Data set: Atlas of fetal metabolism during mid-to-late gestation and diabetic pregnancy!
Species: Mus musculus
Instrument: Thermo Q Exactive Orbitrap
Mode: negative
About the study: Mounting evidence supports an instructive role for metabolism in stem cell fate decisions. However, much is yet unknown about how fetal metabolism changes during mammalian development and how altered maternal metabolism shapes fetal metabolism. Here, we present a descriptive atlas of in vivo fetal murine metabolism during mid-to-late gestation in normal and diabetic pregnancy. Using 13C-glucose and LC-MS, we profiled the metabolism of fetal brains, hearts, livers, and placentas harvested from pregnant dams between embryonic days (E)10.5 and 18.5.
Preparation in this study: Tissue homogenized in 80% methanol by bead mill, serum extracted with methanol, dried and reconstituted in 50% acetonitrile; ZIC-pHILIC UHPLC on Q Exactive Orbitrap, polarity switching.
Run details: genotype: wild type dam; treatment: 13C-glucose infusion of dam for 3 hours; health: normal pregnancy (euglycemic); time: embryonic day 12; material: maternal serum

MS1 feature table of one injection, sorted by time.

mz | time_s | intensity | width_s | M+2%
377.9812 | 1366 | 3.3e4 | 34 | -
156.9535 | 1366 | 2.4e4 | 34 | -
316.0435 | 1366 | 2.3e4 | 114 | -
300.9023 | 1366 | 1.3e4 | 24 | -
166.0601 | 1366 | 1.3e4 | 80 | -
274.8765 | 1366 | 1.2e4 | 58 | -
172.9564 | 1369 | 5.7e5 | 17 | -
392.8615 | 1369 | 7.5e4 | 252 | 18
134.9715 | 1369 | 6.6e4 | 255 | -
414.8431 | 1369 | 6.5e4 | 270 | 21
173.9560 | 1369 | 6.1e4 | 41 | -
194.9386 | 1369 | 4.8e4 | 44 | -
182.9961 | 1369 | 3.7e4 | 17 | -
182.9452 | 1369 | 3.3e4 | 24 | -
436.8238 | 1369 | 2.9e4 | 293 | -
234.9311 | 1369 | 2.2e4 | 27 | -
94.9914 | 1373 | 3.7e5 | 27 | -
325.1828 | 1373 | 2.4e5 | 17 | -
311.1674 | 1373 | 2.3e5 | 20 | -
235.1201 | 1373 | 1.3e5 | 20 | -
297.1517 | 1373 | 8.6e4 | 20 | -
339.1983 | 1373 | 5.4e4 | 20 | -
221.1533 | 1373 | 4.8e4 | 17 | -
269.2476 | 1373 | 4.3e4 | 24 | -
264.1594 | 1373 | 3.5e4 | 24 | -
184.9514 | 1373 | 2.8e4 | 329 | -
498.8240 | 1373 | 2.5e4 | 256 | -
253.1435 | 1373 | 2.3e4 | 17 | -
235.1325 | 1373 | 2.2e4 | 20 | -
291.1989 | 1373 | 2.2e4 | 17 | -
277.1832 | 1373 | 1.9e4 | 27 | -
305.2145 | 1373 | 1.9e4 | 17 | -
207.1376 | 1373 | 1.7e4 | 20 | -
288.2532 | 1373 | 1.4e4 | 13 | -
406.9006 | 1376 | 1.5e5 | 252 | 12
182.9897 | 1376 | 1.1e5 | 20 | -
182.9557 | 1376 | 9.1e4 | 27 | -
292.1908 | 1376 | 7.8e4 | 17 | -
184.9860 | 1376 | 4.0e4 | 134 | -
276.1957 | 1376 | 3.5e4 | 20 | -
